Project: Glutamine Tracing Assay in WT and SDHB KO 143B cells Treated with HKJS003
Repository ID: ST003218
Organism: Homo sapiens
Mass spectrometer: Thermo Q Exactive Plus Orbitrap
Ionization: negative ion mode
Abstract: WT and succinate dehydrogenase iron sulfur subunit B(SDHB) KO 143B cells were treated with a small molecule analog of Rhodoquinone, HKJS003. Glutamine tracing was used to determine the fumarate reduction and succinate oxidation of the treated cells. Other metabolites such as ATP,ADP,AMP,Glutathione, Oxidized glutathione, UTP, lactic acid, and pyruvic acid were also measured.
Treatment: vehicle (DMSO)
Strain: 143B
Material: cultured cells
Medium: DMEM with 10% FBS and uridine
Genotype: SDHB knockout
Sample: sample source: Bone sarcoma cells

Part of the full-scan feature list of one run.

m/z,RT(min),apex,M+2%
162.078,8.54,1.0e5,-
161.082,8.54,1.0e5,-
203.093,8.54,1.0e5,-
103.039,8.54,9.4e4,-
98.035,8.54,9.1e4,-
165.040,8.54,8.1e4,-
223.074,8.54,7.4e4,-
172.051,8.54,5.9e4,-
226.109,8.54,5.5e4,-
264.077,8.55,6.0e4,-
108.019,8.57,3.4e5,-
148.045,8.57,3.1e5,-
635.143,8.57,1.6e5,-
153.065,8.57,1.5e5,-
225.099,8.57,1.3e5,-
135.067,8.57,9.2e4,-
657.127,8.57,5.6e4,-
638.284,8.57,1.2e5,-
623.195,8.57,1.1e5,-
616.170,8.57,7.6e4,-
609.254,8.57,6.6e4,-
647.171,8.57,6.5e4,-
618.253,8.59,2.2e5,-
155.042,8.59,2.2e5,-
640.160,8.59,2.2e5,-
96.976,8.59,1.9e5,-
637.285,8.59,1.6e5,-
243.062,8.59,1.5e5,-
642.158,8.59,9.7e4,-
304.061,8.59,6.5e4,-
652.299,8.59,6.3e4,-
110.975,8.59,5.5e4,-
315.082,8.59,5.5e4,-
286.061,8.60,4.0e5,-
619.175,8.60,3.1e5,-
333.076,8.60,3.0e5,-
625.190,8.60,7.8e4,-
305.045,8.60,7.5e4,-
617.170,8.60,6.8e4,-
305.903,8.60,6.0e4,-
638.151,8.60,5.8e4,-
277.106,8.61,4.2e5,-
278.103,8.61,2.9e5,-
314.094,8.61,2.8e5,-
613.161,8.61,2.5e5,28
632.269,8.61,2.0e5,19
334.072,8.61,2.0e5,-
623.270,8.61,1.7e5,-
646.285,8.61,1.4e5,-
143.045,8.61,1.4e5,-
624.268,8.61,1.3e5,-
166.017,8.61,1.2e5,-
646.175,8.61,1.2e5,-
329.055,8.61,9.5e4,-
291.084,8.61,8.1e4,-
140.071,8.61,7.7e4,-
227.992,8.61,5.8e4,-
622.185,8.61,5.7e4,-
641.158,8.62,2.0e5,-
293.083,8.62,1.2e5,-
636.142,8.62,1.1e5,-
338.067,8.62,8.3e4,-
610.252,8.62,6.0e4,-
618.178,8.64,3.4e5,-
131.083,8.64,3.0e5,-
152.534,8.64,2.3e5,-
288.066,8.64,2.3e5,-
155.540,8.64,1.7e5,-
160.007,8.64,1.3e5,-
620.175,8.64,1.3e5,-
76.519,8.64,1.0e5,-
294.080,8.64,8.5e4,-
366.043,8.64,5.8e4,-
77.773,8.64,5.8e4,-
311.108,8.64,1.6e5,-
174.031,8.66,1.7e5,-
624.192,8.66,1.6e5,-
117.074,8.66,1.1e5,-
369.009,8.66,5.8e4,-
311.112,8.67,2.1e5,-
273.093,8.67,9.9e4,-
604.238,8.67,9.5e4,-
651.301,8.67,9.1e4,-
254.079,8.67,8.9e4,-
275.099,8.67,8.3e4,-
154.063,8.69,4.4e5,-
105.031,8.69,4.3e5,-
521.133,8.69,3.3e5,9
273.086,8.69,1.6e5,-
75.027,8.69,1.4e5,-
169.024,8.69,1.1e5,-
168.027,8.69,1.1e5,-
619.254,8.69,1.1e5,-
199.073,8.69,1.0e5,-
196.072,8.69,7.6e4,-
322.091,8.69,7.4e4,-
242.105,8.69,6.3e4,-
253.084,8.69,6.3e4,-
283.192,8.69,6.2e4,-
108.019,8.71,4.4e5,-
174.032,8.71,3.7e5,-
110.035,8.71,3.6e5,-
187.062,8.71,3.5e5,-
136.042,8.71,3.3e5,-
189.078,8.71,3.2e5,-
177.077,8.71,3.1e5,-
164.046,8.71,2.8e5,-
116.024,8.71,2.6e5,-
228.089,8.71,2.5e5,-
190.073,8.71,2.5e5,-
526.150,8.71,2.3e5,-
138.066,8.71,2.3e5,-
184.062,8.71,2.2e5,-
213.089,8.71,2.2e5,-
210.078,8.71,2.2e5,-
201.078,8.71,2.2e5,-
225.089,8.71,2.1e5,-
152.046,8.71,2.1e5,-
216.089,8.71,2.1e5,-
72.008,8.71,1.8e5,-
527.147,8.71,1.7e5,-
151.998,8.71,1.7e5,-
174.066,8.71,1.6e5,-
183.067,8.71,1.5e5,-
200.057,8.71,1.5e5,-
191.093,8.71,1.5e5,-
204.088,8.71,1.5e5,-
237.089,8.71,1.4e5,-
241.084,8.71,1.4e5,-
243.100,8.71,1.2e5,-
174.078,8.71,1.2e5,-
228.205,8.71,1.1e5,-
252.101,8.71,1.1e5,-
164.082,8.71,1.1e5,-
223.073,8.71,1.1e5,-
259.095,8.71,9.8e4,-
226.073,8.71,8.8e4,-
213.149,8.71,8.3e4,-
155.043,8.71,8.3e4,-
229.084,8.71,8.2e4,-
240.089,8.71,7.7e4,-
543.115,8.71,7.1e4,-
335.076,8.71,6.9e4,-
255.076,8.71,6.4e4,-
299.149,8.71,5.5e4,-
222.078,8.71,5.5e4,-
230.105,8.71,9.5e4,-
239.105,8.71,7.7e4,-
91.049,8.73,4.6e5,-
75.020,8.73,3.8e5,-
110.984,8.73,2.5e5,-
325.115,8.73,2.3e5,-
324.105,8.73,1.5e5,-
97.109,8.73,1.1e5,-
154.086,8.73,1.1e5,-
323.109,8.73,8.3e4,-
267.072,8.73,7.0e4,-
356.030,8.73,5.9e4,-
250.988,8.73,5.9e4,-
326.112,8.74,3.0e5,-
321.095,8.74,1.4e5,-
173.044,8.76,4.1e5,-
131.053,8.76,4.0e5,-
156.029,8.76,3.7e5,-
115.015,8.76,3.2e5,-
118.032,8.76,3.0e5,-
320.098,8.76,1.8e5,-
185.118,8.76,1.4e5,-
468.130,8.76,1.3e5,-
160.043,8.76,1.3e5,-
213.017,8.76,1.1e5,-
417.211,8.76,6.4e4,-
397.115,8.76,1.2e5,-
361.047,8.76,8.7e4,-
489.143,8.76,7.8e4,-
135.032,8.78,4.8e5,-
92.046,8.78,4.6e5,-
332.123,8.78,1.5e5,-
180.066,8.78,1.2e5,-
327.109,8.78,1.2e5,-
360.050,8.78,8.5e4,-
355.033,8.78,5.5e4,-
359.052,8.78,5.3e4,-
329.112,8.80,2.8e5,-
151.075,8.80,2.2e5,-
330.109,8.80,2.1e5,-
191.019,8.80,1.4e5,-
158.081,8.80,8.4e4,-
101.018,8.80,8.3e4,-
301.053,8.80,6.8e4,-
244.120,8.80,6.0e4,-
257.091,8.80,5.7e4,-
333.119,8.81,7.1e4,-
98.966,8.83,3.2e5,-
119.024,8.83,3.2e5,-
225.089,8.83,1.8e5,-
228.089,8.83,1.4e5,-
229.084,8.83,1.3e5,-
239.105,8.83,1.1e5,-
223.073,8.83,1.0e5,-
